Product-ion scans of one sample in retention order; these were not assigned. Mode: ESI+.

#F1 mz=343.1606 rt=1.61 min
105.0337:27.8
160.9940:4.3
163.0745:100.0
164.0775:18.1
264.0816:4.1
265.0242:4.3
282.9205:5.0
341.1126:5.0

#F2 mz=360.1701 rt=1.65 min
105.0347:12.2
107.0395:4.2
163.0745:100.0
163.9051:5.9
164.0772:15.8
200.1333:4.0
245.1669:5.9
317.0939:5.0
333.2905:4.0
340.1750:4.3
348.9919:4.3

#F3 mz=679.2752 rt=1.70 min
255.9361:6.1
337.1049:66.7
338.1090:4.6
365.1368:100.0
366.1415:25.7
367.1438:8.3

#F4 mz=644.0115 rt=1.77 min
105.0309:4.2
126.9892:4.4
144.0655:5.0
149.0582:29.1
168.0661:4.0
170.1379:4.2
179.0019:6.2
186.9546:4.4
206.9240:4.2
229.0676:6.0
253.0301:4.2
269.0913:6.4
274.9283:5.4
295.0221:4.4
300.0556:4.6
315.1256:9.6
323.0025:6.8
330.9576:4.8
331.1885:4.2
332.1488:5.0
334.1002:9.6
338.9680:5.8
353.9348:5.2
371.0739:5.2
374.9145:4.4
387.0607:5.4
404.0240:5.4
412.1115:5.4
446.4155:5.0
549.5642:5.8
582.0324:5.8
602.0273:8.2
603.9822:8.4
639.8229:4.8
641.0062:14.2
644.0118:100.0

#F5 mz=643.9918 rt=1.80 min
235.1217:32.0
241.0992:28.0
279.1230:26.7
292.1803:30.6
307.0986:37.3
315.1164:37.3
328.0797:28.0
330.8751:22.7
334.0241:49.3
335.0886:22.7
338.1021:38.7
355.9943:29.3
356.8653:42.7
357.0551:38.7
366.1523:37.3
384.9300:45.3
385.1088:29.3
407.0588:30.6
410.0613:30.6
415.9738:22.7
456.9470:40.0
465.0978:25.3
478.8557:29.3
518.5557:22.7
528.2559:25.3
540.5981:32.0
540.9803:22.7
577.9271:26.7
581.2228:24.0
600.0242:33.3
602.0237:80.0
620.3121:25.3
640.0154:32.0
640.9978:100.0
641.5195:26.7

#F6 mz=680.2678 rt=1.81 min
337.1041:43.5
338.1095:6.5
339.1067:4.0
365.0677:4.6
365.1353:100.0
366.1369:31.7
368.1429:4.5

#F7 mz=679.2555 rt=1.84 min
243.1011:5.6
337.1038:80.6
338.1013:8.4
365.1343:100.0
366.1385:29.7

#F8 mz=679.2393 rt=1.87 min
337.1038:48.8
338.1074:15.2
365.1359:100.0
366.1374:18.8

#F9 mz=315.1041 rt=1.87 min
105.0333:10.8
149.0592:100.0
150.0625:12.5

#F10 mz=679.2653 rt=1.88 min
337.1053:47.5
365.1352:100.0
366.1377:25.1

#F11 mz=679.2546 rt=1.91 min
337.1029:44.3
338.0973:5.5
365.1337:100.0
366.1368:28.3

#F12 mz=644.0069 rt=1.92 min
149.0587:17.2
160.9834:5.8
242.0285:7.8
285.0586:7.3
288.9764:6.6
313.0608:12.9
315.1236:6.1
332.1393:6.8
333.0386:5.3
335.2281:7.0
337.1913:6.8
347.0001:5.6
364.9913:8.3
365.1314:7.5
366.1455:5.3
378.9229:7.8
391.0901:6.3
408.9436:8.0
424.0155:5.3
426.5018:6.8
476.4724:7.8
480.3170:6.6
488.0813:5.8
517.1768:7.0
523.0032:7.0
524.2149:5.3
525.9837:8.3
530.0466:8.3
569.8700:8.3
602.0139:14.3
633.6553:5.6
637.9674:6.6
641.0046:10.2
641.5062:9.9
642.0333:6.8
644.0099:100.0

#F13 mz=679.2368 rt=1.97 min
337.1035:63.0
338.1029:7.8
365.1362:100.0
366.1375:18.1

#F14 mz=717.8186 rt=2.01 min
126.0576:16.7
138.0542:55.8
168.0643:31.0
169.0668:15.6
169.1313:10.8
186.0707:18.5
195.0723:9.0
204.0907:44.4
261.1201:9.8
270.0991:6.3
293.0541:8.5
344.0974:6.3
345.1787:22.2
358.1411:9.8
366.0929:10.8
366.1372:100.0
367.1481:7.7
387.8528:6.6
405.0135:7.7
479.1198:6.6
486.0025:9.5
488.9603:6.3
490.2401:6.3
511.0286:6.9
511.6880:9.8
528.9677:9.5
546.2333:7.1
567.5399:8.2
589.3022:10.3
606.5706:6.6
622.0084:13.5
628.7861:6.6
704.3607:21.7
705.3683:10.3
706.2955:11.1
716.1570:9.5

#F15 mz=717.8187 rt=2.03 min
136.0797:6.0
138.0554:87.3
139.0571:9.0
151.0683:6.7
168.0646:43.2
185.9789:6.9
186.0744:14.6
204.0847:78.5
230.1170:11.0
237.1389:6.7
298.1772:8.0
315.1660:7.3
337.1163:7.3
345.1542:6.7
352.1772:6.9
360.1871:9.9
366.1384:100.0
367.1421:16.6
368.1483:8.8
401.0779:6.2
470.5272:6.7
540.0179:6.9
542.4083:6.2
556.2309:6.2
569.2367:6.5
571.2834:8.6
589.3008:7.5
589.3364:6.2
605.5079:9.0
605.7169:6.2
609.8785:6.2
622.0325:11.4
660.3628:6.2
660.9077:6.2
704.3753:9.5
705.3705:14.2

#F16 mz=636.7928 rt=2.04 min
126.0565:8.0
138.0524:9.7
144.0657:11.0
168.0661:27.3
169.1324:5.2
186.0775:10.3
188.0723:4.9
204.0864:100.0
205.0686:5.8
205.0913:9.2
206.9475:5.2
216.9850:5.6
261.1211:6.2
262.0981:5.4
269.1315:5.6
273.0781:6.7
284.1202:6.0
311.1684:5.6
317.0451:5.8
323.1453:7.5
337.1105:5.2
340.9316:5.2
408.2312:5.4
456.4702:6.2
475.8742:5.2
490.5084:5.2
533.0065:5.8
535.4258:5.2
536.4591:5.2
542.0409:7.3
550.0928:7.7
589.2811:9.9
602.0344:10.8
626.1739:6.5
633.2893:5.4
634.3878:5.4

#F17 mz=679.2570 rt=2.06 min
337.0712:7.6
337.1021:51.7
338.1089:8.0
365.1348:100.0
366.1437:20.8
622.0298:5.2

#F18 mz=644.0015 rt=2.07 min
138.0531:22.6
149.0580:100.0
150.0632:32.3
183.0044:28.6
197.0189:24.1
204.9702:24.8
212.9154:21.8
253.9337:18.1
268.9412:25.6
275.0560:22.6
300.0998:19.5
305.1242:21.8
321.8676:25.6
326.1518:18.8
337.1093:45.9
352.9422:27.8
386.8124:20.3
399.1034:18.8
409.1905:20.3
457.0960:18.8
461.1683:23.3
476.8551:20.3
516.7527:19.5
517.1995:22.6
519.0504:29.3
529.6833:21.1
558.0149:21.8
563.4744:25.6
573.2032:25.6
575.0312:23.3
577.9258:25.6
583.6357:33.1
602.0427:53.4
622.5751:32.3
641.0016:53.4
641.4971:63.2

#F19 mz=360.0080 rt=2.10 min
105.0339:12.5
155.0406:4.3
159.0922:4.1
163.0761:100.0
164.0774:25.6
170.9651:6.8
183.1098:4.1
201.0077:4.3
277.1063:6.6
283.0733:4.7
317.9477:4.6
329.9626:6.3
342.6546:4.4
358.2725:4.6

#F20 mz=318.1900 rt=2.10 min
85.0288:18.8
85.0615:4.3
95.0500:5.5
105.0348:22.9
107.0843:7.5
134.0404:5.0
134.9717:7.5
146.0764:7.0
148.9010:4.3
149.0599:100.0
150.0625:94.7
151.0616:14.8
152.1340:4.0
157.0852:12.1
170.0548:6.3
175.9078:4.5
183.0860:12.3
199.8572:4.3
215.0278:16.6
216.9680:4.0
220.0193:5.0
234.9141:5.3
259.1097:6.0
266.0280:5.0
288.0671:7.0
301.0452:6.0
301.2516:5.0
302.1125:6.8
307.0983:7.3
315.1987:7.3

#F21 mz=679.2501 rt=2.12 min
337.1052:50.9
338.1054:6.0
345.7755:4.5
365.0694:4.4
365.1335:100.0
366.1382:22.5

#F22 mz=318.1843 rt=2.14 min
85.0255:6.2
86.0957:6.4
95.0882:8.5
105.0335:4.6
106.0397:7.2
130.0829:6.7
149.0599:73.7
150.0635:100.0
157.0870:11.9
159.1139:5.9
162.0443:7.2
162.0874:7.5
172.9224:4.6
176.0885:8.2
177.1008:6.2
185.1085:8.2
188.0748:6.2
193.0683:5.4
203.0255:6.4
213.1109:7.5
217.0759:6.4
219.0191:5.2
220.0340:5.7
232.9232:6.4
233.0102:5.4
247.2378:5.9
253.1323:4.9
266.0264:4.4
288.0187:4.6
295.9029:8.2
299.1597:7.5
299.2607:7.0
316.1194:7.2
318.1828:36.1

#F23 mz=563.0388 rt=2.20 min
175.1434:4.5
185.9487:5.7
195.0237:4.5
213.9628:4.7
219.0871:5.3
271.0381:31.8
273.0288:5.3
292.9392:4.3
293.0116:100.0
293.1372:4.9
293.9579:4.7
294.0157:15.2
294.9746:5.5
295.0162:10.3
297.1322:4.5
311.0233:10.3
337.1067:9.5
346.8745:5.5
365.1342:5.5
377.1138:4.9
393.8381:5.7
401.0208:5.7
401.1784:4.9
434.1410:6.1
458.0945:5.7
472.4962:5.3
474.4664:8.1
474.9995:4.5
475.6522:4.3
485.1571:4.7
498.0609:4.9
499.1395:7.5
507.1660:7.5
527.1521:4.7
545.1045:5.9
546.1925:4.5

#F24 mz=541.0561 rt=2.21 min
91.9649:4.4
108.0421:4.8
156.0110:46.7
157.0135:4.4
177.0059:4.1
179.0029:5.6
199.1259:5.3
201.0100:4.2
219.0188:4.2
241.0325:4.2
245.9331:4.1
261.9316:4.8
265.0795:4.8
267.1272:6.0
271.0302:100.0
272.0013:4.4
272.0347:15.0
273.0240:7.1
285.0310:4.1
285.0661:5.3
305.9438:4.1
340.7292:6.0
356.1681:4.2
395.9561:4.9
401.0258:5.6
422.9666:4.8
441.0128:4.4
441.1463:4.2
446.9718:6.7
487.5462:5.8
516.0660:5.6
538.2695:4.4

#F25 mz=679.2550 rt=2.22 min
337.1042:51.5
338.1069:11.1
365.1364:100.0
366.1392:29.9
367.1436:4.0

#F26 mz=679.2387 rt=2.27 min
337.1070:45.7
338.1084:8.6
365.1350:100.0
366.1414:20.8
367.1377:6.5

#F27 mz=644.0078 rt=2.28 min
138.0636:34.5
149.0577:100.0
181.0925:28.9
199.0236:26.7
204.0447:40.0
249.9726:28.9
277.1423:27.8
288.0167:30.0
296.1269:38.9
312.9549:27.8
315.1208:35.5
328.1513:26.7
332.0942:41.1
334.9596:27.8
337.7971:28.9
359.1194:27.8
361.9973:27.8
365.1084:32.2
376.0329:25.6
389.0970:30.0
428.2308:30.0
462.2129:28.9
462.6609:31.1
488.0026:32.2
488.6927:26.7
490.0481:30.0
503.0670:33.3
516.1707:25.6
542.0151:30.0
557.3483:27.8
588.1873:32.2
601.7366:33.3
602.0256:35.5
609.3262:34.5
640.9853:35.5
641.0190:36.7

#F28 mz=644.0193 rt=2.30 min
136.0422:6.9
147.0457:11.3
149.0618:12.7
187.1446:5.9
197.0089:8.1
250.0682:9.3
252.0699:5.4
255.0337:7.1
262.8807:5.1
266.1150:5.6
280.9955:5.4
321.0013:6.6
327.1292:5.4
330.1607:7.4
333.1472:7.1
335.1832:5.6
335.9983:6.6
365.1104:6.6
389.1852:8.3
395.0382:5.9
395.7824:8.6
407.0678:6.1
432.4818:5.4
453.0498:6.6
461.5608:6.6
467.9435:5.4
492.4534:9.8
518.0012:7.4
602.0297:5.6
603.0450:6.1
603.1049:5.6
612.1263:5.6
618.5787:7.1
641.0192:5.4
641.4870:5.4
644.0128:100.0

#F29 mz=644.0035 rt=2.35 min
97.0618:48.9
149.0323:48.9
149.0601:87.2
156.0585:55.3
202.8963:63.8
215.0128:46.8
291.7589:80.8
305.1337:53.2
309.1900:55.3
315.0536:48.9
315.1269:72.3
327.9573:78.7
329.8372:68.1
330.2241:61.7
333.1724:61.7
334.1100:63.8
370.6670:46.8
385.9933:51.1
407.1674:48.9
437.0670:46.8
445.1733:48.9
454.2341:55.3
457.1291:48.9
457.9870:51.1
464.2107:76.6
486.9176:48.9
493.1193:46.8
512.0294:46.8
523.1818:51.1
582.6088:55.3
602.0128:85.1
617.9426:51.1
622.2358:46.8
641.0073:100.0
641.0618:48.9
641.5078:65.9

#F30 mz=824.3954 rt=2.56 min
125.8310:11.7
126.0546:15.2
138.0546:48.4
168.0664:26.0
169.0588:8.5
171.0906:8.9
171.1126:12.3
181.0988:26.9
186.0771:19.6
204.0393:9.5
204.0876:53.8
267.0440:11.7
294.1844:22.8
318.8538:11.1
330.1444:9.2
335.8370:9.8
366.1320:100.0
366.1872:8.9
367.1438:28.2
368.0181:9.8
378.2016:9.2
381.0582:10.1
413.0634:8.9
430.9936:8.9
463.1055:10.8
503.0161:9.8
529.0670:11.1
545.2928:67.7
546.2969:20.6
546.9453:10.1
569.2092:9.2
589.3105:21.8
661.3104:8.9
670.3433:8.9
670.8531:13.6
771.4548:29.7

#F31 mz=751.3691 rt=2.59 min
126.0548:13.8
138.0544:53.6
139.0584:8.5
144.0644:15.6
168.0658:21.7
171.1148:6.1
182.0982:5.6
186.0762:18.2
199.1012:8.7
204.0860:51.2
312.1894:6.1
366.1390:100.0
367.1422:17.6
368.1476:4.8
545.2887:29.9
589.3165:9.4
670.3404:12.0

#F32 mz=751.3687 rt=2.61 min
126.0550:13.9
138.0535:53.4
144.0643:4.2
168.0643:32.0
181.0988:8.8
186.0746:12.1
199.1069:9.7
204.0866:56.9
205.0878:7.0
234.1072:4.7
294.1781:5.3
312.1951:6.2
366.1385:100.0
367.1412:14.2
426.2387:5.3
545.2920:32.9
546.2935:6.3
589.3168:7.2
589.8161:5.3
670.3421:7.2
670.8435:7.8
751.3710:11.9

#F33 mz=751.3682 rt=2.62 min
126.0540:9.1
138.0547:51.8
168.0644:40.1
169.0673:6.5
181.0970:4.0
186.0756:13.7
199.1084:6.9
199.1826:5.4
204.0868:44.1
227.1771:6.0
294.1820:4.7
312.1907:4.5
347.1866:4.4
366.1396:100.0
367.1433:17.3
425.2694:4.7
545.2908:26.6
546.2921:6.4
670.3385:5.7
751.3726:4.0

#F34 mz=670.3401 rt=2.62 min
84.0446:6.4
126.0379:5.9
126.0567:16.6
138.0552:36.0
139.0586:9.4
168.0627:13.4
169.0710:7.9
181.0936:12.0
183.0645:5.5
186.0738:10.9
187.1490:5.3
196.8167:5.5
204.0444:7.0
204.0861:100.0
205.0884:16.4
217.0780:6.2
228.1305:6.4
229.0800:5.5
294.1844:11.1
312.1960:5.6
337.9610:5.9
352.6898:5.2
366.1415:11.7
371.0890:5.9
408.2698:6.1
434.0782:6.8
448.2473:5.3
485.1911:7.1
510.2524:5.2
538.3696:5.2
545.2941:39.5
546.2988:10.3
622.0216:9.4
623.0405:6.4
640.1150:5.2
652.3940:5.9

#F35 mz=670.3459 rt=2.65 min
126.0236:8.3
126.0574:19.9
128.0530:7.3
138.0718:8.1
168.0649:17.3
186.0758:22.8
204.0845:100.0
205.0872:24.9
206.0956:14.9
266.9084:6.4
274.9493:8.1
325.1245:6.9
337.1065:15.9
338.1107:10.0
339.1216:7.6
351.9581:10.0
355.1950:6.9
366.2170:7.3
409.9848:6.4
419.0858:8.5
419.1212:6.6
454.2195:6.6
461.8518:8.8
463.1771:10.0
527.2855:7.3
545.2878:16.3
551.0436:8.1
556.9821:8.5
562.0193:9.2
569.1788:6.6
575.0864:6.9
622.0297:74.4
622.9598:7.3
623.0302:13.5
640.9970:8.8
661.9992:9.0

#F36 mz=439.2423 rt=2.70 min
119.0471:11.0
129.1243:5.0
129.1393:8.4
147.0438:91.6
173.1281:5.9
203.1155:6.0
204.1007:69.1
205.1030:7.9
220.1063:4.5
221.1285:5.9
243.1247:4.8
244.0672:4.8
270.0903:6.2
274.1899:8.3
275.1759:29.7
276.1761:4.8
286.0823:5.0
287.2379:4.7
292.1359:5.0
292.2030:73.1
293.2043:30.2
294.1989:5.0
294.9522:5.3
296.1326:5.0
297.1076:4.5
364.1205:5.5
365.8234:5.0
368.9384:6.7
378.8831:4.7
390.0912:9.0
400.2224:4.8
410.2440:5.0
417.0855:6.6
421.2275:6.7
437.1742:5.2
439.2387:100.0

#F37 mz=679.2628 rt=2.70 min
337.1037:66.6
338.1091:6.8
365.0450:4.7
365.1342:100.0
366.1377:19.9
367.1424:4.7
622.0453:4.2

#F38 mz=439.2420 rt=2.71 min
99.9872:6.1
119.0491:18.0
125.0328:6.1
138.9262:7.8
147.0430:100.0
149.0565:6.6
177.1103:6.6
195.9155:6.6
201.0502:6.3
203.1215:11.6
204.1031:71.3
205.0943:7.0
205.1116:11.4
221.1331:6.1
226.0512:6.6
229.1613:11.9
237.0586:6.8
274.1948:15.3
275.0486:6.6
275.1719:34.7
286.9772:7.0
292.2013:95.6
293.2036:31.3
295.1678:6.1
333.9847:6.1
334.0903:9.0
342.8693:8.7
342.9244:7.8
355.2171:7.3
375.1191:5.8
395.7420:6.3
400.0821:8.7
417.0885:9.2
421.2027:14.3
436.2622:6.1
439.2400:53.6

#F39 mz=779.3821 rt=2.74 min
128.0763:12.4
138.0567:21.7
139.9492:8.6
168.0650:30.0
169.0520:12.4
186.0450:9.7
186.0757:9.0
199.1111:10.0
204.0872:41.7
234.1072:10.7
294.1810:20.3
337.1143:8.3
358.9608:9.3
366.1388:100.0
409.0944:11.0
409.2144:9.0
440.7897:10.3
453.0890:10.3
457.0782:11.7
461.2442:9.7
468.0593:11.0
485.0688:14.8
512.8126:9.7
515.7944:14.5
528.7596:8.6
534.1115:10.7
536.9507:10.3
545.2861:29.7
554.9080:10.3
577.3915:10.3
598.7260:10.0
616.2171:9.0
621.9984:13.1
698.8536:17.2
775.8172:9.0
779.3777:16.9

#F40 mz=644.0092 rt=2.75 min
140.9837:10.7
149.0525:24.3
197.0119:14.3
204.0847:8.0
207.0573:10.0
215.0482:8.0
232.9205:8.0
258.0745:10.3
267.0277:7.7
301.1051:10.3
303.1161:8.0
315.1317:9.0
329.7221:7.7
334.1014:18.7
339.1262:9.3
341.0298:10.0
343.2096:11.3
348.9745:7.7
383.0216:7.7
397.0489:13.7
398.8860:7.7
412.9495:8.0
420.0975:8.0
475.9937:9.3
484.1973:11.3
503.0169:9.7
540.0030:9.0
547.0731:9.0
577.7715:9.3
602.0180:26.7
628.5955:8.7
635.2289:9.3
635.5500:9.0
641.0057:35.7
641.5108:12.7
644.0083:100.0

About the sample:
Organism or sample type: Homo sapiens
Mass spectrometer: impact
Study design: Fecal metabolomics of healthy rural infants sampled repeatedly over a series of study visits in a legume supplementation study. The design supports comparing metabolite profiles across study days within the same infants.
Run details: clinical group: healthy; method: C18 reverse phase, ESI positive, Maxis Impact HD; time: day 6; extract: ethanol-water (9:1); material: feces
Title: Malawi Legume Study
